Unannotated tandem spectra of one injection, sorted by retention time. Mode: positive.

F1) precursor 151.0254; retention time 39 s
  129.019		6
  128.020		25
  112.008		5
  111.015		5
  110.009		58
  96.988		12
  88.987		6
  87.997		7
  86.993		24
  84.011		4
  82.013		19
  70.980		8
  69.981		8
  68.982		100
  67.021		4
  66.020		38

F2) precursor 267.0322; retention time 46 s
  239.046		7
  221.032		27
  210.117		5
  179.027		15
  177.008		5
  169.007		5
  164.000		6
  161.012		18
  158.996		26
  154.999		5
  149.012		5
  144.049		11
  143.005		11
  131.001		21
  124.990		21
  116.985		14
  112.991		7
  104.105		6
  100.988		5
  98.976		100
  84.955		7

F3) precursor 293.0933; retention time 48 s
  221.033		5
  203.027		4
  202.060		100
  193.055		19
  184.052		5
  171.040		25
  162.036		5
  156.037		23
  150.037		7
  147.029		7
  141.028		7
  132.022		7
  129.032		6
  120.024		8

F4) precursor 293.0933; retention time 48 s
  221.033		4
  204.060		5
  203.055		5
  203.022		7
  202.061		100
  193.056		19
  184.050		19
  171.043		15
  165.039		5
  163.043		7
  162.036		10
  156.036		27
  150.033		5
  147.034		10
  138.023		5
  129.027		8
  125.017		4
  120.026		10
  111.021		10
  102.012		6

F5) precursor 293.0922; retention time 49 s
  221.028		6
  203.058		6
  202.061		100
  193.055		20
  184.055		11
  171.047		11
  165.040		10
  163.046		8
  162.035		7
  157.038		5
  156.035		23
  150.036		4
  149.027		8
  147.028		6
  141.031		6
  138.027		7
  134.024		7
  132.024		5
  129.046		5
  125.018		6
  124.039		5
  120.024		14
  119.017		10
  111.019		4
  98.974		7
  69.032		4

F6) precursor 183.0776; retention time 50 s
  147.046		7
  136.075		31
  127.027		6
  124.036		7
  123.041		33
  119.049		25
  111.080		6
  107.048		7
  104.042		5
  102.031		8
  99.042		7
  95.053		14
  94.028		7
  92.056		6
  91.057		32
  87.042		19
  86.099		6
  85.027		31
  83.049		27
  83.012		6
  81.032		10
  73.025		18
  71.049		12
  69.033		100
  61.037		7

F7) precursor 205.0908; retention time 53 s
  188.078		7
  170.062		11
  159.091		11
  147.065		6
  146.060		94
  144.081		25
  143.073		22
  142.069		16
  132.078		37
  130.063		11
  118.065		100
  117.064		15
  115.051		8
  101.059		11
  91.055		6
  83.047		7

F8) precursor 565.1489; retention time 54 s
  548.141		19
  547.143		64
  530.139		40
  529.137		87
  512.123		28
  511.117		73
  500.128		16
  499.130		47
  493.109		28
  481.114		36
  475.138		21
  469.164		17
  469.111		28
  457.113		39
  451.096		17
  445.113		42
  439.095		18
  428.102		25
  427.103		95
  421.098		18
  415.104		18
  410.094		26
  409.091		100
  397.093		39
  391.081		33
  379.084		46
  355.085		16
  325.067		15

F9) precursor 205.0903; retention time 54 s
  188.070		7
  170.064		13
  159.090		11
  155.065		8
  147.064		9
  146.060		100
  145.081		5
  144.080		38
  143.073		21
  142.064		14
  132.082		22
  130.063		15
  119.069		4
  118.066		88
  117.068		11
  115.050		18
  100.072		6
  91.054		10
  74.026		6

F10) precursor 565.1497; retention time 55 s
  548.159		12
  547.148		39
  530.136		16
  529.133		58
  512.122		18
  511.126		77
  500.120		16
  499.120		37
  493.110		26
  481.115		28
  475.110		14
  470.119		13
  469.115		36
  457.108		35
  451.103		14
  446.107		11
  445.111		41
  428.107		23
  427.103		100
  421.100		13
  410.099		17
  409.091		83
  397.097		22
  379.078		41
  355.081		20
  337.072		10
  325.072		22
  207.067		10

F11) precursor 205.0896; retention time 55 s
  188.077		9
  170.059		21
  160.095		6
  159.094		21
  155.061		6
  147.061		9
  146.059		100
  145.084		4
  144.080		39
  143.074		32
  142.064		14
  133.086		6
  132.080		27
  130.064		14
  119.065		5
  118.064		91
  117.063		6
  116.059		4
  115.055		15
  91.055		10

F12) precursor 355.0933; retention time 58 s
  181.048		7
  164.042		17
  163.040		100
  147.046		6
  145.030		12
  135.057		5
  111.077		4
  85.026		6

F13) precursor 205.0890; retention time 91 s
  188.072		8
  170.059		14
  159.092		15
  147.062		10
  146.060		100
  145.081		4
  144.080		38
  143.076		14
  142.067		12
  132.079		22
  130.063		9
  118.066		83
  117.058		5
  115.050		6
  91.052		10

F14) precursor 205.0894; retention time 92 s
  188.069		11
  178.062		4
  170.059		17
  160.040		4
  159.094		11
  147.061		9
  146.061		100
  145.089		10
  144.082		36
  143.073		18
  142.066		7
  132.082		28
  131.066		7
  130.063		15
  119.067		8
  118.063		92
  117.063		7
  115.051		6
  91.057		4

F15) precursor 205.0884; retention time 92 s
  188.072		12
  178.058		4
  170.061		17
  160.098		6
  159.089		15
  147.066		7
  146.060		100
  144.081		38
  143.072		27
  142.067		12
  132.082		18
  130.067		10
  119.073		7
  118.065		81
  117.067		12
  115.055		15
  91.060		6
  74.022		6

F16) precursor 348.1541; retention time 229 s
  259.092		5
  249.107		5
  235.089		11
  213.085		7
  196.106		11
  195.169		6
  195.101		100
  189.085		7
  177.091		32
  159.081		14
  149.098		20
  133.106		4
  131.087		5
  97.027		12
  85.065		7

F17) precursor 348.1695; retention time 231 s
  295.115		6
  277.105		9
  237.121		6
  231.097		6
  196.107		23
  195.101		100
  178.092		8
  177.091		43
  159.078		17
  155.068		6
  149.100		11
  133.100		8
  131.090		7
  97.070		5
  95.049		5
  91.050		4
  85.066		9

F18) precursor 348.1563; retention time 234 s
  241.084		5
  231.107		5
  196.104		12
  195.102		100
  178.092		6
  177.091		36
  159.079		15
  149.094		9
  147.093		5
  131.086		7
  85.063		23

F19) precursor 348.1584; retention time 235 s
  277.114		7
  235.094		5
  231.094		4
  213.095		5
  196.105		16
  195.102		100
  177.091		30
  159.079		14
  149.096		4
  137.058		5
  133.100		4
  131.083		9
  97.028		5
  85.065		10

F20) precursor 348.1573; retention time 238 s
  295.107		6
  278.120		4
  277.111		8
  253.104		9
  237.113		10
  225.106		6
  213.085		8
  207.095		5
  196.101		19
  195.102		100
  191.127		4
  189.089		6
  185.098		5
  177.091		54
  175.071		13
  159.079		24
  151.073		5
  150.109		4
  149.095		13
  147.079		5
  133.100		9
  131.106		6
  131.082		8
  124.073		4
  109.064		8
  99.045		6
  85.065		35

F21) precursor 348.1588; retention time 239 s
  277.099		6
  259.095		4
  249.115		4
  235.100		8
  196.103		11
  195.101		100
  183.058		5
  177.091		38
  165.056		5
  160.083		4
  159.080		18
  149.107		6
  147.076		6
  133.099		10
  131.085		6
  85.065		12

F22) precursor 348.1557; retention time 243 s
  277.108		9
  259.101		6
  253.102		5
  237.117		8
  235.096		6
  219.101		4
  207.102		4
  197.118		6
  196.104		16
  195.101		100
  191.107		4
  178.098		8
  177.091		43
  160.090		4
  159.080		19
  149.096		13
  133.103		7
  131.085		6
  121.097		4
  85.064		19

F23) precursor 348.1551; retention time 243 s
  277.106		11
  259.095		11
  241.084		4
  237.110		5
  235.093		8
  231.098		6
  219.113		4
  213.088		5
  196.102		19
  195.101		100
  178.097		5
  177.091		51
  165.086		5
  161.101		5
  160.080		4
  159.079		19
  149.096		16
  141.055		6
  133.103		5
  131.086		7
  109.064		5
  97.046		5
  85.063		15

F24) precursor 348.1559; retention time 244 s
  278.107		6
  277.102		15
  259.098		4
  253.098		5
  237.112		4
  235.096		11
  231.101		9
  207.101		6
  197.110		5
  196.111		12
  195.102		100
  178.092		5
  177.092		41
  165.095		4
  161.084		5
  159.081		18
  149.094		16
  147.081		4
  133.100		9
  131.084		11
  97.029		7
  85.064		26
  69.032		4

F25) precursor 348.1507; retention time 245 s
  277.106		12
  259.093		6
  231.099		5
  219.100		4
  213.094		4
  203.102		4
  196.105		10
  195.101		100
  183.063		5
  179.070		4
  177.090		52
  165.093		4
  159.082		16
  149.093		11
  133.100		5
  131.086		10
  119.091		4
  97.026		5
  85.064		25

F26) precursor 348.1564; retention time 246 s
  295.141		5
  277.108		10
  253.099		5
  237.111		9
  235.097		7
  231.103		8
  225.118		5
  213.088		4
  207.101		5
  196.101		11
  195.102		100
  183.063		8
  178.091		8
  177.092		40
  165.091		4
  159.086		13
  149.099		11
  147.081		4
  141.051		4
  131.086		9
  97.068		8
  97.032		5
  93.067		5
  85.065		19

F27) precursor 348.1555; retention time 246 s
  277.107		8
  259.092		5
  241.083		4
  237.114		6
  207.107		5
  196.105		11
  195.101		100
  183.064		5
  178.096		6
  177.091		45
  159.082		18
  149.095		13
  141.057		5
  133.098		5
  131.085		7
  97.028		5
  85.065		23

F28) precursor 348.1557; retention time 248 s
  277.106		15
  259.095		7
  241.100		5
  237.112		10
  235.096		5
  231.099		10
  207.102		5
  196.104		19
  195.103		100
  193.084		7
  179.068		5
  178.105		6
  177.092		48
  165.087		5
  159.079		25
  155.082		4
  149.094		16
  133.104		8
  131.088		11
  99.039		4
  95.050		7
  85.066		25

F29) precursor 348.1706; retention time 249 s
  295.113		5
  278.106		5
  277.107		8
  259.092		5
  249.111		4
  237.111		10
  231.104		8
  213.091		9
  196.107		13
  195.101		100
  189.097		4
  178.096		6
  177.091		55
  165.092		5
  160.086		6
  159.081		20
  149.096		8
  133.099		6
  131.088		7
  97.026		4
  95.048		4
  85.062		13

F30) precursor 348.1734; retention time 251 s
  277.105		13
  259.095		7
  253.105		5
  241.089		5
  237.110		5
  235.096		8
  231.097		6
  213.095		6
  196.105		12
  195.101		100
  185.098		5
  178.094		5
  177.091		49
  165.089		4
  159.081		26
  149.094		11
  141.052		5
  133.101		7
  131.085		15
  97.027		5
  85.066		19

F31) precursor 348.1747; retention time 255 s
  277.108		10
  259.093		11
  253.112		7
  237.113		13
  235.095		8
  231.100		6
  213.087		5
  196.107		14
  195.189		6
  195.101		100
  189.093		4
  185.098		5
  183.066		5
  177.092		48
  165.088		5
  159.077		11
  155.063		5
  149.096		11
  133.098		6
  131.084		6
  119.101		4
  109.064		4
  99.042		5
  97.063		5
  97.031		7
  85.066		14

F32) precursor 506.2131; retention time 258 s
  292.099		5
  195.097		20
  177.051		7
  145.048		6
  138.062		8
  137.059		100
  133.047		18
  115.040		17
  97.026		7
  73.027		10

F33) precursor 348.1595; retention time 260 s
  277.166		4
  277.104		21
  259.098		10
  253.109		10
  237.118		10
  235.092		8
  232.099		4
  231.099		10
  225.112		6
  219.099		5
  213.096		9
  207.108		5
  197.100		6
  196.103		9
  195.101		100
  189.092		8
  178.093		7
  177.091		42
  165.055		5
  159.084		21
  150.101		5
  149.096		13
  131.080		6
  125.020		5
  97.029		9
  95.048		5
  85.064		17

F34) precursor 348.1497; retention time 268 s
  277.106		26
  259.095		12
  253.109		15
  249.114		8
  241.085		8
  237.110		19
  236.096		6
  235.094		21
  231.103		6
  225.118		7
  207.100		22
  196.105		18
  195.103		100
  189.087		10
  183.070		7
  177.090		38
  161.095		9
  161.060		8
  159.087		13
  153.091		8
  149.095		20
  141.053		11
  133.097		11
  131.086		10
  125.058		6
  97.026		10
  95.049		14
  85.063		19

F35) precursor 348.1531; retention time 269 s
  295.123		6
  277.108		19
  259.098		12
  253.110		10
  249.114		7
  241.092		6
  237.107		14
  235.094		12
  231.098		8
  219.099		9
  217.082		4
  213.091		5
  207.105		9
  196.102		11
  195.102		100
  189.088		9
  179.070		6
  177.092		36
  165.094		7
  161.096		7
  159.080		24
  149.097		12
  141.055		9
  135.084		4
  131.084		6
  111.049		5
  95.052		7
  85.065		17

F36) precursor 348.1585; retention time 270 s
  277.107		28
  259.094		10
  253.105		11
  241.110		6
  237.111		15
  235.096		10
  231.096		14
  225.106		7
  219.100		7
  207.095		8
  196.103		15
  195.101		100
  189.091		6
  183.082		5
  178.096		9
  177.093		40
  165.089		12
  159.079		14
  149.095		13
  141.053		6
  133.098		8
  131.084		5
  119.086		4
  110.065		5
  97.027		5
  95.049		9
  85.065		21
  83.051		5

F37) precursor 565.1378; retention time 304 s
  548.146		13
  547.147		37
  530.141		23
  529.133		58
  512.129		20
  511.122		77
  500.121		14
  499.125		32
  493.111		14
  482.113		12
  481.113		26
  475.118		21
  469.161		15
  469.108		14
  457.111		25
  445.109		29
  433.100		10
  428.100		19
  427.105		100
  410.092		14
  409.093		79
  397.096		15
  391.091		14
  379.075		42
  355.079		17
  337.068		15
  325.073		19
  207.066		21

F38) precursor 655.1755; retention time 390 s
  509.152		4
  348.081		22
  347.076		100
  129.054		10
  85.027		4
  71.049		5

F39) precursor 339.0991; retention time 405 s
  207.112		4
  207.066		5
  178.059		12
  177.054		100
  149.059		7
  145.030		37
  135.087		4
  117.036		5
  97.030		6
  89.050		4
  85.023		4
  81.033		6

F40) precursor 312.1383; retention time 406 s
  278.111		9
  277.108		35
  260.097		14
  259.097		100
  241.086		31
  231.099		14
  223.075		6
  221.119		6
  213.089		27
  203.103		17
  197.095		6
  193.088		16
  185.095		13
  175.075		17
  169.102		6
  167.072		24
  165.094		17
  165.056		7
  147.082		19
  133.067		6
  119.086		29
  109.100		13
  109.067		6
  105.070		6
  97.029		26
  95.050		7
  91.055		15
  69.034		7

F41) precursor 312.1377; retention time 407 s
  278.109		8
  277.109		40
  260.100		15
  259.097		100
  241.089		31
  231.103		18
  221.118		9
  213.090		26
  203.106		16
  197.095		11
  195.085		11
  193.086		22
  185.096		20
  175.077		30
  167.074		15
  165.092		30
  165.055		10
  161.059		11
  157.100		9
  147.080		32
  137.062		8
  121.100		9
  119.084		32
  109.103		8
  97.031		16
  95.051		11
  93.069		9
  91.054		13

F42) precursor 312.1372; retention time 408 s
  277.107		31
  260.102		12
  259.096		100
  249.110		9
  242.092		7
  241.087		30
  231.102		18
  221.119		7
  213.092		32
  203.105		20
  197.095		7
  195.079		8
  193.087		18
  185.096		15
  175.075		30
  167.078		19
  165.089		33
  165.053		11
  161.061		6
  157.101		8
  147.080		36
  133.067		6
  119.085		35
  111.005		7
  109.100		14
  97.028		20
  95.048		10
  91.054		16

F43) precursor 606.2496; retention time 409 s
  313.150		7
  312.145		59
  296.125		11
  295.116		56
  278.110		15
  277.106		100

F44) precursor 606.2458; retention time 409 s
  313.144		9
  312.143		53
  296.120		9
  295.118		53
  278.106		24
  277.108		100

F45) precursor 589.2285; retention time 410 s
  295.129		11
  278.169		6
  278.112		24
  277.207		6
  277.107		100
  259.094		11
  221.114		11
  220.125		5
  207.070		12
  127.085		6
  85.029		5

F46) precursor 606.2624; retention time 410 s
  313.146		12
  312.143		69
  296.124		13
  295.117		62
  278.110		16
  277.106		100

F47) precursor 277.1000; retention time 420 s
  260.102		9
  259.097		40
  241.090		21
  231.099		10
  214.092		10
  213.091		43
  203.127		12
  185.096		35
  175.076		59
  172.088		10
  171.086		12
  165.093		12
  165.052		10
  157.102		10
  147.080		57
  137.059		25
  134.072		13
  133.101		9
  133.062		16
  131.088		10
  121.098		10
  119.087		40
  111.007		100
  105.072		24
  97.028		47
  93.070		17
  91.054		22
  83.012		12

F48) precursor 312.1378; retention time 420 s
  277.109		26
  260.101		16
  259.098		100
  242.086		6
  241.087		33
  231.101		22
  213.092		37
  203.107		6
  197.100		9
  195.082		10
  193.084		18
  185.097		12
  175.076		25
  165.093		18
  165.056		8
  161.062		8
  148.086		7
  147.079		30
  137.060		8
  133.065		8
  119.085		26
  111.009		12
  109.102		7
  105.071		6
  97.029		25
  95.048		11
  93.069		6
  91.055		11

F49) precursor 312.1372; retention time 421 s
  277.107		24
  260.102		16
  259.097		100
  242.092		5
  241.084		32
  231.101		22
  223.076		6
  213.091		29
  197.094		9
  195.081		7
  193.085		15
  185.096		15
  179.066		5
  175.075		24
  167.083		5
  165.091		17
  165.060		8
  161.060		6
  157.102		6
  147.080		23
  137.095		5
  137.059		6
  119.085		18
  111.008		8
  109.101		7
  97.028		26
  95.049		7
  91.053		16

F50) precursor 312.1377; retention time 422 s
  277.108		22
  260.097		18
  259.097		100
  242.092		6
  241.086		35
  231.102		22
  213.089		34
  203.109		5
  197.096		7
  195.081		5
  193.086		11
  185.102		9
  175.075		23
  169.100		5
  165.091		25
  165.055		8
  161.059		10
  157.097		5
  147.081		26
  137.093		6
  137.062		7
  119.085		22
  111.008		12
  109.101		7
  105.070		5
  97.028		32
  95.051		5
  91.055		8

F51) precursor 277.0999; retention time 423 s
  259.097		69
  241.087		31
  231.106		22
  213.093		58
  203.106		22
  195.080		23
  185.093		54
  175.114		14
  175.076		71
  167.088		20
  165.062		18
  147.080		85
  143.083		14
  142.076		15
  135.068		14
  133.062		26
  121.101		14
  119.085		72
  111.008		100
  109.100		18
  109.064		22
  105.070		48
  97.029		78
  95.051		18
  91.055		36
  83.011		14
  81.070		14
  69.036		14

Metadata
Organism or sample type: Eremophila rhegos
MS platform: micrOTOF-Q II
Material: leaf extract
Setting: eremean
Phylogenetic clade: h10
Study: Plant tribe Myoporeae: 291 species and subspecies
